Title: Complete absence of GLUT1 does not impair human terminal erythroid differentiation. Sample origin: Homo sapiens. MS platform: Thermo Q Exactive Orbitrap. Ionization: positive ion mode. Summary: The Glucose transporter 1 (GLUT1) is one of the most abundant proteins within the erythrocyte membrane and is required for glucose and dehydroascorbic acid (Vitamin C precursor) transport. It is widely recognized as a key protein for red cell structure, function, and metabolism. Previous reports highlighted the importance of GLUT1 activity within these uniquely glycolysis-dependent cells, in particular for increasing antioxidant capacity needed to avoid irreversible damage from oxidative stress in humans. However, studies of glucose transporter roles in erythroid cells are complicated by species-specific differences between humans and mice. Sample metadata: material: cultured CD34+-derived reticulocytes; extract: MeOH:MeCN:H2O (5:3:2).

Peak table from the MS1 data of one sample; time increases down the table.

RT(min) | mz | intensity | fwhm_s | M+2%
1.06 | 290.1341 | 2.0e4 | 9 | -
1.06 | 187.0574 | 1.6e4 | 7 | -
1.06 | 87.5062 | 1.3e4 | 9 | -
1.06 | 610.0929 | 1.2e4 | 14 | -
1.07 | 204.0865 | 1.4e5 | 27 | -
1.07 | 82.0658 | 1.0e4 | 5 | -
1.08 | 154.9416 | 7.8e3 | 3 | -
1.09 | 124.0587 | 1.0e4 | 35 | -
1.09 | 184.0968 | 8.7e3 | 8 | -
1.10 | 96.9615 | 2.2e4 | 53 | -
1.10 | 125.9643 | 2.0e4 | 53 | -
1.10 | 142.9480 | 1.5e4 | 38 | -
1.10 | 363.0406 | 1.2e4 | 3 | -
1.10 | 149.9610 | 9.5e3 | 8 | -
1.11 | 89.9405 | 2.3e4 | 52 | -
1.11 | 90.0090 | 2.0e4 | 7 | -
1.11 | 662.0069 | 1.9e4 | 24 | -
1.11 | 84.0644 | 8.6e3 | 6 | -
1.12 | 98.9561 | 1.4e4 | 36 | -
1.12 | 129.9791 | 9.6e3 | 3 | -
1.12 | 99.0141 | 6.0e4 | 6 | -
1.12 | 86.0071 | 2.2e4 | 49 | -
1.12 | 652.0519 | 1.3e4 | 15 | -
1.12 | 72.0287 | 1.0e4 | 3 | -
1.12 | 98.9619 | 8.8e3 | 7 | -
1.13 | 118.0500 | 9.2e3 | 4 | -
1.14 | 108.5179 | 1.3e4 | 9 | -
1.15 | 127.9721 | 8.1e3 | 3 | -
1.16 | 608.0879 | 2.1e5 | 26 | -
1.16 | 426.9909 | 1.9e4 | 22 | -
1.16 | 87.5063 | 1.8e4 | 12 | -
1.16 | 389.1111 | 1.6e4 | 43 | -
1.16 | 299.0614 | 1.5e4 | 45 | -
1.16 | 172.0183 | 1.2e4 | 36 | -
1.16 | 71.0500 | 1.1e4 | 24 | -
1.16 | 119.0858 | 9.5e3 | 4 | -
1.16 | 293.1742 | 9.0e3 | 4 | -
1.16 | 131.0702 | 8.8e3 | 5 | -
1.17 | 378.1324 | 2.1e5 | 12 | -
1.17 | 630.0702 | 5.3e4 | 25 | -
1.17 | 103.0758 | 2.3e4 | 54 | -
1.17 | 400.1143 | 1.9e4 | 12 | -
1.17 | 128.1070 | 1.7e4 | 19 | -
1.17 | 111.0920 | 1.2e4 | 38 | -
1.17 | 126.1028 | 1.2e4 | 8 | -
1.17 | 179.0926 | 1.1e4 | 5 | -
1.17 | 241.2160 | 9.5e3 | 3 | -
1.17 | 84.0563 | 1.7e4 | 39 | -
1.18 | 102.0343 | 1.1e4 | 7 | -
1.19 | 72.0287 | 1.4e4 | 29 | -
1.20 | 85.0655 | 1.1e5 | 36 | -
1.21 | 88.1127 | 1.0e4 | 16 | -
1.23 | 405.0089 | 7.0e4 | 24 | -
1.23 | 279.1588 | 5.9e4 | 75 | -
1.23 | 584.0880 | 2.2e4 | 20 | -
1.23 | 247.1285 | 1.5e4 | 11 | -
1.23 | 742.1949 | 1.1e4 | 34 | -
1.23 | 589.0437 | 1.1e4 | 14 | -
1.23 | 131.1068 | 1.1e4 | 20 | -
1.23 | 151.0754 | 1.1e4 | 3 | -
1.23 | 83.0498 | 1.0e4 | 11 | -
1.23 | 154.9668 | 6.2e4 | 56 | -
1.23 | 121.9663 | 1.4e4 | 39 | -
1.23 | 130.1228 | 1.3e4 | 33 | -
1.23 | 152.0472 | 1.2e4 | 30 | -
1.23 | 183.9887 | 1.1e4 | 11 | -
1.23 | 163.0752 | 1.0e4 | 14 | -
1.23 | 117.9800 | 1.0e4 | 7 | -
1.23 | 324.2164 | 9.9e3 | 4 | -
1.23 | 434.0671 | 9.0e3 | 6 | -
1.24 | 159.9691 | 2.1e5 | 51 | -
1.24 | 148.9770 | 7.0e4 | 49 | -
1.24 | 139.9632 | 6.1e4 | 54 | -
1.24 | 138.9859 | 3.3e4 | 42 | -
1.24 | 137.9641 | 3.3e4 | 70 | -
1.24 | 355.0695 | 3.0e4 | 61 | -
1.24 | 143.0395 | 2.9e4 | 51 | -
1.24 | 536.1648 | 2.3e4 | 56 | -
1.24 | 429.0402 | 1.9e4 | 32 | -
1.24 | 149.0597 | 1.9e4 | 26 | -
1.24 | 149.9665 | 1.6e4 | 42 | -
1.24 | 758.2206 | 1.6e4 | 41 | -
1.24 | 299.0789 | 1.3e4 | 15 | -
1.24 | 156.0420 | 1.2e4 | 8 | -
1.24 | 161.0960 | 1.2e4 | 22 | -
1.24 | 181.9925 | 1.2e4 | 28 | -
1.24 | 392.0397 | 1.1e4 | 10 | -
1.24 | 526.9526 | 1.1e4 | 6 | -
1.24 | 229.1796 | 1.1e4 | 34 | -
1.24 | 163.9648 | 9.3e3 | 9 | -
1.24 | 410.9642 | 9.1e3 | 4 | -
1.24 | 303.8831 | 8.7e3 | 3 | -
1.24 | 508.1878 | 8.5e3 | 5 | -
1.25 | 143.9967 | 2.1e4 | 48 | -
1.25 | 251.1057 | 1.8e4 | 14 | -
1.25 | 146.9611 | 1.6e4 | 39 | -
1.25 | 97.1017 | 1.6e4 | 48 | -
1.25 | 186.1123 | 1.5e4 | 11 | -
1.25 | 150.0140 | 1.4e4 | 33 | -
1.25 | 90.9483 | 1.4e4 | 43 | -
